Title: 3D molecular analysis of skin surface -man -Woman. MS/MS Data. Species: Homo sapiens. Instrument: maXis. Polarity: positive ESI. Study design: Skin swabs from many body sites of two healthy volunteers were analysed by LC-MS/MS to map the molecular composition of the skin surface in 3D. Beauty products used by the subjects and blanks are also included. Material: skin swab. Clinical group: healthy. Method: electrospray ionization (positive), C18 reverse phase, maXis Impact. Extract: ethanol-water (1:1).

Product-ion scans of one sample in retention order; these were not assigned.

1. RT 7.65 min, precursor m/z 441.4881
Peak: 140.0690 / 763
Peak: 213.8886 / 690
Peak: 253.1987 / 763
Peak: 271.1611 / 944
Peak: 279.9402 / 999
Peak: 288.9233 / 836
Peak: 291.3161 / 581
Peak: 315.8854 / 581
Peak: 323.2304 / 890
Peak: 337.2377 / 581
Peak: 341.1184 / 709
Peak: 369.1690 / 709
Peak: 381.2945 / 799
Peak: 401.1643 / 527
Peak: 404.0029 / 672
Peak: 426.2541 / 527
Peak: 439.3391 / 400
Peak: 439.8477 / 454

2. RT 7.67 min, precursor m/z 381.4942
Peak: 110.9792 / 200
Peak: 129.1382 / 739
Peak: 158.0147 / 639
Peak: 193.1230 / 879
Peak: 281.1999 / 819
Peak: 291.0240 / 999
Peak: 296.2064 / 560
Peak: 326.1703 / 600
Peak: 328.6582 / 779
Peak: 336.0728 / 879
Peak: 351.2919 / 760
Peak: 377.3028 / 979
Peak: 378.9744 / 580
Peak: 379.2843 / 900
Peak: 379.3308 / 700

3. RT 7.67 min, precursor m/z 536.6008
Peak: 167.0290 / 694
Peak: 183.1432 / 694
Peak: 209.1110 / 796
Peak: 221.1337 / 898
Peak: 245.0677 / 525
Peak: 249.1275 / 525
Peak: 256.2026 / 542
Peak: 397.2402 / 542
Peak: 404.9311 / 762
Peak: 420.2812 / 660
Peak: 427.2239 / 745
Peak: 458.3240 / 914
Peak: 488.3553 / 762
Peak: 507.2849 / 694
Peak: 514.6613 / 965
Peak: 514.9999 / 796
Peak: 515.6503 / 830
Peak: 517.7898 / 999
Peak: 522.3275 / 745
Peak: 525.3377 / 762
Peak: 525.8167 / 593
Peak: 533.3445 / 694
Peak: 533.5330 / 576
Peak: 534.3931 / 626
Peak: 534.5446 / 830
Peak: 534.6505 / 999

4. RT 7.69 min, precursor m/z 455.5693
Peak: 149.9098 / 111
Peak: 201.0050 / 518
Peak: 213.0221 / 925
Peak: 259.0801 / 870
Peak: 283.2756 / 740
Peak: 287.0388 / 722
Peak: 346.7936 / 685
Peak: 347.2421 / 740
Peak: 357.1562 / 518
Peak: 367.1222 / 740
Peak: 374.0476 / 537
Peak: 413.1847 / 611
Peak: 423.6653 / 574
Peak: 432.2394 / 999
Peak: 433.0009 / 666
Peak: 437.7631 / 759
Peak: 453.2770 / 407
Peak: 453.3228 / 851
Peak: 453.3829 / 333

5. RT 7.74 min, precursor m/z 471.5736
Peak: 95.0859 / 620
Peak: 132.9829 / 792
Peak: 134.9990 / 844
Peak: 140.0098 / 637
Peak: 156.9731 / 672
Peak: 161.9733 / 723
Peak: 166.9798 / 999
Peak: 191.1753 / 602
Peak: 197.9723 / 568
Peak: 200.9539 / 672
Peak: 265.9627 / 534
Peak: 294.2058 / 844
Peak: 325.1929 / 723
Peak: 327.2954 / 465
Peak: 331.0209 / 602
Peak: 358.8914 / 516
Peak: 394.1363 / 327
Peak: 409.3105 / 551
Peak: 411.2006 / 637
Peak: 415.3184 / 758
Peak: 434.2682 / 620
Peak: 453.3780 / 448
Peak: 464.0147 / 396
Peak: 467.8459 / 482
Peak: 468.0869 / 430
Peak: 469.2414 / 465
Peak: 469.3233 / 792
Peak: 469.3696 / 792

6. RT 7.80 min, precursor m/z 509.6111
Peak: 165.0774 / 660
Peak: 172.8804 / 624
Peak: 175.1114 / 964
Peak: 179.1125 / 749
Peak: 223.2211 / 767
Peak: 225.1039 / 660
Peak: 263.2341 / 713
Peak: 283.2683 / 696
Peak: 311.1598 / 571
Peak: 324.3788 / 785
Peak: 346.1966 / 678
Peak: 364.7957 / 732
Peak: 371.1509 / 874
Peak: 387.4492 / 482
Peak: 394.9384 / 713
Peak: 401.2986 / 482
Peak: 419.1673 / 642
Peak: 421.2311 / 767
Peak: 427.1529 / 910
Peak: 428.3340 / 732
Peak: 433.0953 / 553
Peak: 450.2945 / 749
Peak: 450.7955 / 732
Peak: 450.8351 / 821
Peak: 476.0848 / 945
Peak: 483.9317 / 964
Peak: 507.3180 / 767
Peak: 507.3687 / 999

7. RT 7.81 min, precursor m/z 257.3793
Peak: 103.1022 / 206
Peak: 104.0763 / 650
Peak: 109.0985 / 634
Peak: 135.1185 / 729
Peak: 143.1064 / 999
Peak: 145.1200 / 397
Peak: 146.1284 / 571
Peak: 173.0402 / 539
Peak: 187.0491 / 587
Peak: 195.1132 / 492
Peak: 197.0273 / 285
Peak: 235.8452 / 634
Peak: 255.1587 / 492

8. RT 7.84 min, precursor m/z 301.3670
Peak: 95.0821 / 999
Peak: 184.8866 / 545
Peak: 219.1731 / 527
Peak: 221.2163 / 672
Peak: 222.2237 / 545
Peak: 236.1602 / 563
Peak: 240.1521 / 254
Peak: 240.2353 / 818
Peak: 257.2473 / 709
Peak: 258.2526 / 690
Peak: 259.2498 / 436
Peak: 269.1036 / 709

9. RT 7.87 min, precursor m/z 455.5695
Peak: 97.1067 / 641
Peak: 127.0751 / 622
Peak: 148.9708 / 792
Peak: 175.0695 / 490
Peak: 187.0030 / 509
Peak: 259.7562 / 792
Peak: 262.3217 / 660
Peak: 311.2901 / 792
Peak: 313.2768 / 509
Peak: 380.4318 / 641
Peak: 393.2917 / 792
Peak: 413.2533 / 584
Peak: 415.9435 / 622
Peak: 440.8240 / 452
Peak: 448.7763 / 471
Peak: 451.5373 / 132
Peak: 453.2980 / 999
Peak: 453.3361 / 302
Peak: 453.7938 / 811

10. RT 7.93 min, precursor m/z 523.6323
Peak: 120.9840 / 543
Peak: 198.9284 / 518
Peak: 199.0266 / 567
Peak: 249.1022 / 530
Peak: 277.0973 / 456
Peak: 283.2621 / 493
Peak: 284.1805 / 407
Peak: 287.0118 / 345
Peak: 297.1315 / 469
Peak: 319.2784 / 234
Peak: 320.8657 / 222
Peak: 337.1239 / 321
Peak: 390.8451 / 543
Peak: 410.6727 / 444
Peak: 421.2890 / 382
Peak: 478.2806 / 678
Peak: 480.4763 / 407
Peak: 481.2399 / 296
Peak: 503.4733 / 370
Peak: 504.9209 / 530
Peak: 505.1534 / 555
Peak: 521.1544 / 407
Peak: 521.3332 / 999
Peak: 521.3762 / 827
Peak: 522.0815 / 259

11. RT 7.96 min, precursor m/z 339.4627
Peak: 136.0012 / 423
Peak: 142.9351 / 768
Peak: 170.0148 / 96
Peak: 195.1688 / 749
Peak: 213.0481 / 192
Peak: 214.1211 / 711
Peak: 215.9711 / 288
Peak: 291.8796 / 768
Peak: 297.1622 / 999
Peak: 337.0946 / 576

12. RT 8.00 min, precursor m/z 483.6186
Peak: 86.9557 / 326
Peak: 93.0693 / 242
Peak: 105.0673 / 431
Peak: 125.0955 / 431
Peak: 134.1006 / 409
Peak: 153.0863 / 227
Peak: 171.0973 / 356
Peak: 202.1746 / 416
Peak: 206.1035 / 212
Peak: 227.1307 / 409
Peak: 228.1358 / 356
Peak: 245.0458 / 295
Peak: 245.1299 / 219
Peak: 246.2153 / 227
Peak: 264.0165 / 219
Peak: 273.1666 / 462
Peak: 287.1401 / 272
Peak: 381.2942 / 235
Peak: 441.1300 / 371
Peak: 441.2255 / 219
Peak: 441.3049 / 212
Peak: 452.8048 / 378
Peak: 464.3585 / 272
Peak: 469.3845 / 265
Peak: 481.2570 / 999
Peak: 481.2918 / 401
Peak: 481.3548 / 340
Peak: 481.8181 / 484

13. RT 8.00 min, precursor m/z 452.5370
Peak: 177.1133 / 867
Peak: 187.1474 / 547
Peak: 249.1683 / 659
Peak: 315.0157 / 999
Peak: 328.7014 / 547
Peak: 334.1750 / 509
Peak: 370.9908 / 433
Peak: 381.2924 / 659
Peak: 384.2997 / 942
Peak: 386.2056 / 772
Peak: 408.0521 / 471
Peak: 409.1140 / 697
Peak: 411.2658 / 791
Peak: 449.1098 / 829
Peak: 450.2110 / 867
Peak: 450.2997 / 471
Peak: 450.3504 / 867
Peak: 450.3867 / 603

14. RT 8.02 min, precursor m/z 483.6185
Peak: 111.0778 / 741
Peak: 123.1163 / 792
Peak: 125.9116 / 758
Peak: 126.0992 / 810
Peak: 135.0771 / 965
Peak: 171.1025 / 655
Peak: 182.0944 / 706
Peak: 225.1104 / 689
Peak: 226.9502 / 723
Peak: 227.1211 / 827
Peak: 239.2281 / 551
Peak: 240.1091 / 655
Peak: 245.1393 / 741
Peak: 265.1882 / 672
Peak: 292.2914 / 947
Peak: 348.9276 / 689
Peak: 354.0495 / 551
Peak: 411.6776 / 792
Peak: 416.1508 / 844
Peak: 442.1413 / 586
Peak: 445.2681 / 723
Peak: 459.3255 / 689
Peak: 467.2831 / 999
Peak: 470.7822 / 603
Peak: 480.3806 / 810
Peak: 481.2581 / 775
Peak: 481.3538 / 586
Peak: 481.8078 / 672

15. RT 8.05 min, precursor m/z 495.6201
Peak: 97.0499 / 382
Peak: 135.0017 / 999
Peak: 137.0709 / 518
Peak: 197.9504 / 62
Peak: 226.9506 / 888
Peak: 239.1205 / 345
Peak: 267.1361 / 703
Peak: 294.9339 / 321
Peak: 312.2919 / 419
Peak: 315.0018 / 506
Peak: 331.8367 / 432
Peak: 367.2407 / 432
Peak: 407.2890 / 493
Peak: 449.1564 / 382
Peak: 453.0444 / 333
Peak: 456.2944 / 456
Peak: 456.3964 / 444
Peak: 457.1279 / 456
Peak: 463.1932 / 271
Peak: 479.2782 / 456
Peak: 488.9052 / 185
Peak: 489.6886 / 444
Peak: 492.8155 / 555
Peak: 493.2484 / 296
Peak: 493.3218 / 518
Peak: 493.8231 / 456

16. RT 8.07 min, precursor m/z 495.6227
Peak: 99.0457 / 615
Peak: 133.1025 / 492
Peak: 149.0972 / 507
Peak: 174.0995 / 999
Peak: 226.9482 / 569
Peak: 286.9411 / 538
Peak: 294.1687 / 538
Peak: 315.1287 / 369
Peak: 331.1482 / 200
Peak: 359.0389 / 722
Peak: 381.2981 / 692
Peak: 396.8316 / 446
Peak: 401.2317 / 507
Peak: 425.8840 / 569
Peak: 433.3240 / 307
Peak: 435.4473 / 476
Peak: 450.1729 / 446
Peak: 455.1260 / 415
Peak: 455.2491 / 599
Peak: 456.7830 / 185
Peak: 457.1318 / 384
Peak: 489.7587 / 753
Peak: 493.2172 / 523
Peak: 493.3074 / 784
Peak: 493.3269 / 569
Peak: 493.3374 / 646
Peak: 493.8132 / 845
Peak: 493.8714 / 553

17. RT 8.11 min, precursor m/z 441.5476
Peak: 91.0550 / 646
Peak: 130.0371 / 737
Peak: 149.1334 / 507
Peak: 165.1592 / 707
Peak: 175.1324 / 676
Peak: 180.9573 / 461
Peak: 183.0754 / 615
Peak: 203.1798 / 845
Peak: 226.9466 / 538
Peak: 237.2742 / 446
Peak: 241.2136 / 568
Peak: 243.0527 / 953
Peak: 243.1179 / 446
Peak: 247.0146 / 477
Peak: 251.2009 / 553
Peak: 257.1520 / 707
Peak: 287.2338 / 415
Peak: 315.2264 / 477
Peak: 323.2187 / 799
Peak: 326.1479 / 507
Peak: 371.1049 / 553
Peak: 371.1975 / 477
Peak: 378.2765 / 538
Peak: 381.3050 / 584
Peak: 383.3320 / 707
Peak: 401.7690 / 999
Peak: 423.3205 / 661
Peak: 439.3253 / 599

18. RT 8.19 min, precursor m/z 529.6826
Peak: 133.1001 / 494
Peak: 177.1185 / 703
Peak: 203.1829 / 571
Peak: 254.1459 / 999
Peak: 273.1861 / 724
Peak: 278.1714 / 483
Peak: 296.9016 / 461
Peak: 311.3042 / 450
Peak: 335.8792 / 472
Peak: 352.9717 / 472
Peak: 362.9175 / 439
Peak: 362.9630 / 472
Peak: 372.1564 / 505
Peak: 395.2237 / 461
Peak: 405.6597 / 450
Peak: 407.3246 / 450
Peak: 418.3494 / 472
Peak: 423.6856 / 516
Peak: 443.0033 / 516
Peak: 449.3877 / 747
Peak: 468.9832 / 516
Peak: 473.4451 / 483
Peak: 493.7959 / 538
Peak: 495.3218 / 461
Peak: 495.9915 / 472
Peak: 508.9797 / 582
Peak: 509.3775 / 615
Peak: 510.3785 / 802

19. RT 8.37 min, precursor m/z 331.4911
Peak: 108.8556 / 978
Peak: 170.0589 / 956
Peak: 170.8981 / 130
Peak: 228.2258 / 695
Peak: 288.9838 / 999
Peak: 295.9117 / 652
Peak: 313.2628 / 738
Peak: 329.2318 / 565

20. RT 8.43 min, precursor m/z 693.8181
Peak: 126.1014 / 468
Peak: 184.8840 / 670
Peak: 227.1983 / 607
Peak: 286.1799 / 518
Peak: 340.1889 / 506
Peak: 352.0380 / 481
Peak: 363.1414 / 531
Peak: 381.3097 / 493
Peak: 455.2746 / 518
Peak: 458.2514 / 595
Peak: 488.2803 / 518
Peak: 522.3317 / 518
Peak: 587.0410 / 544
Peak: 621.9282 / 595
Peak: 628.9496 / 557
Peak: 629.2840 / 481
Peak: 632.5876 / 481
Peak: 642.4262 / 595
Peak: 662.4235 / 645
Peak: 664.4348 / 999
Peak: 665.3715 / 531
Peak: 675.5004 / 506
Peak: 677.9747 / 595
Peak: 682.4845 / 911
Peak: 690.4034 / 582
Peak: 690.9054 / 544
Peak: 691.7529 / 557
Peak: 692.0860 / 658

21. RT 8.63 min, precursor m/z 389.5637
Peak: 109.0985 / 371
Peak: 113.1274 / 495
Peak: 117.0872 / 398
Peak: 121.0298 / 354
Peak: 127.1513 / 177
Peak: 149.0242 / 283
Peak: 181.1931 / 133
Peak: 195.2104 / 310
Peak: 197.2280 / 416
Peak: 219.7920 / 53
Peak: 237.2499 / 371
Peak: 247.1399 / 336
Peak: 254.9267 / 336
Peak: 255.2654 / 999
Peak: 265.0193 / 371
Peak: 313.3139 / 371
Peak: 314.3199 / 318
Peak: 323.0473 / 265
Peak: 324.7017 / 88
Peak: 329.2423 / 274
Peak: 344.7989 / 256
Peak: 348.3030 / 336
Peak: 370.3504 / 265
Peak: 371.3467 / 248
Peak: 387.0853 / 300
Peak: 387.1989 / 300
Peak: 387.2733 / 416
Peak: 387.3163 / 318

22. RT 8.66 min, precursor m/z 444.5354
Peak: 220.1283 / 799
Peak: 226.9437 / 708
Peak: 295.9386 / 854
Peak: 299.2751 / 690
Peak: 309.7924 / 708
Peak: 312.0379 / 490
Peak: 325.2717 / 472
Peak: 353.2068 / 836
Peak: 355.1278 / 817
Peak: 359.1815 / 854
Peak: 376.9734 / 672
Peak: 377.2516 / 654
Peak: 379.1826 / 599
Peak: 401.3384 / 926
Peak: 428.2846 / 490
Peak: 430.0942 / 599
Peak: 441.3959 / 617
Peak: 441.7639 / 545
Peak: 442.2156 / 944
Peak: 442.2549 / 744
Peak: 442.7723 / 999

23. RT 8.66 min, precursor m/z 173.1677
Peak: 125.9582 / 891
Peak: 131.8929 / 695
Peak: 140.9767 / 999
Peak: 149.0653 / 825
Peak: 157.0827 / 782
Peak: 158.9712 / 804

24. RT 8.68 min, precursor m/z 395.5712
Peak: 91.0532 / 142
Peak: 97.1047 / 163
Peak: 119.0895 / 152
Peak: 130.8394 / 112
Peak: 133.0977 / 135
Peak: 135.1162 / 163
Peak: 145.1056 / 156
Peak: 147.1163 / 173
Peak: 149.1295 / 176
Peak: 191.1754 / 102
Peak: 201.1656 / 152
Peak: 207.2103 / 149
Peak: 241.1860 / 142
Peak: 242.7925 / 122
Peak: 266.2355 / 149
Peak: 270.9804 / 54
Peak: 271.0852 / 156
Peak: 285.2816 / 102
Peak: 286.9577 / 81
Peak: 287.2780 / 95
Peak: 289.2814 / 125
Peak: 298.2711 / 91
Peak: 301.2890 / 142
Peak: 311.2690 / 132
Peak: 367.8733 / 119
Peak: 370.7489 / 71
Peak: 393.2039 / 999
Peak: 393.2891 / 142

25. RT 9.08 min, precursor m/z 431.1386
Peak: 90.9754 / 121
Peak: 121.9752 / 133
Peak: 149.0169 / 110
Peak: 158.9645 / 118
Peak: 163.9291 / 95
Peak: 184.8866 / 110
Peak: 226.9501 / 999
Peak: 226.9859 / 110
Peak: 227.2528 / 32
Peak: 227.9462 / 52
Peak: 260.8380 / 87
Peak: 261.1305 / 124
Peak: 304.7389 / 17
Peak: 309.8943 / 87
Peak: 362.9263 / 185
Peak: 363.3914 / 40
Peak: 428.2645 / 84
Peak: 429.2451 / 72
Peak: 429.2739 / 92
Peak: 429.3290 / 372

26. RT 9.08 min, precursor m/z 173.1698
Peak: 96.0917 / 500
Peak: 135.0052 / 620
Peak: 144.0027 / 999
Peak: 155.0620 / 551
Peak: 171.0853 / 155
Peak: 171.1322 / 362

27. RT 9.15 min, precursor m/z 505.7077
Peak: 106.8551 / 292
Peak: 117.0915 / 262
Peak: 121.0954 / 314
Peak: 127.1445 / 328
Peak: 141.1753 / 350
Peak: 165.0135 / 292
Peak: 184.8864 / 270
Peak: 197.2254 / 306
Peak: 197.9722 / 314
Peak: 214.1791 / 335
Peak: 226.9497 / 211
Peak: 245.0328 / 328
Peak: 255.2681 / 518
Peak: 256.2753 / 248
Peak: 271.0129 / 387
Peak: 289.1830 / 241
Peak: 300.1156 / 277
Peak: 313.3117 / 999
Peak: 314.3056 / 314
Peak: 320.8549 / 321
Peak: 323.7842 / 262
Peak: 368.9194 / 248
Peak: 396.7952 / 343
Peak: 421.2067 / 277
Peak: 440.4851 / 204
Peak: 502.3346 / 270
Peak: 502.8476 / 350
Peak: 503.3145 / 255

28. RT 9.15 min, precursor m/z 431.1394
Peak: 90.9772 / 94
Peak: 108.0866 / 124
Peak: 126.8284 / 44
Peak: 146.1043 / 88
Peak: 158.9598 / 144
Peak: 213.1727 / 92
Peak: 222.7992 / 57
Peak: 223.9829 / 57
Peak: 226.9492 / 999
Peak: 227.9483 / 73
Peak: 228.9535 / 88
Peak: 235.9978 / 100
Peak: 239.1383 / 71
Peak: 259.1181 / 52
Peak: 275.0536 / 44
Peak: 304.0720 / 78
Peak: 315.1069 / 55
Peak: 320.8585 / 80
Peak: 359.1589 / 96
Peak: 362.9297 / 121
Peak: 363.2127 / 103
Peak: 364.9896 / 55
Peak: 388.8526 / 82
Peak: 391.7813 / 75
Peak: 413.3701 / 65
Peak: 428.2929 / 61
Peak: 429.1662 / 82
Peak: 429.3190 / 88

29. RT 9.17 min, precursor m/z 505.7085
Peak: 110.9015 / 526
Peak: 111.0378 / 434
Peak: 113.1401 / 618
Peak: 170.0873 / 565
Peak: 175.1273 / 486
Peak: 184.8811 / 526
Peak: 188.1065 / 999
Peak: 197.2200 / 565
Peak: 198.2244 / 539
Peak: 255.2611 / 644
Peak: 256.2946 / 723
Peak: 313.2308 / 421
Peak: 313.3093 / 657
Peak: 314.3058 / 447
Peak: 369.2523 / 408
Peak: 377.7928 / 565
Peak: 389.8463 / 592
Peak: 421.2355 / 539
Peak: 435.1769 / 342
Peak: 437.2382 / 342
Peak: 438.9207 / 355
Peak: 463.8049 / 368
Peak: 468.3454 / 513
Peak: 502.3439 / 342
Peak: 503.1693 / 526
Peak: 503.2318 / 394
Peak: 503.3568 / 329
Peak: 503.4371 / 302

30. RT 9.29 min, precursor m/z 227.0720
Peak: 90.9767 / 187
Peak: 114.8475 / 523
Peak: 123.1088 / 420
Peak: 143.9589 / 495
Peak: 158.9631 / 999
Peak: 159.9680 / 345
Peak: 169.0681 / 430
Peak: 171.0999 / 439
Peak: 179.9061 / 355
Peak: 183.0853 / 327
Peak: 184.9829 / 355
Peak: 197.1183 / 336
Peak: 200.1413 / 84
Peak: 206.1021 / 336
Peak: 209.1555 / 476
Peak: 212.1097 / 280
Peak: 212.1311 / 364
Peak: 225.0999 / 364
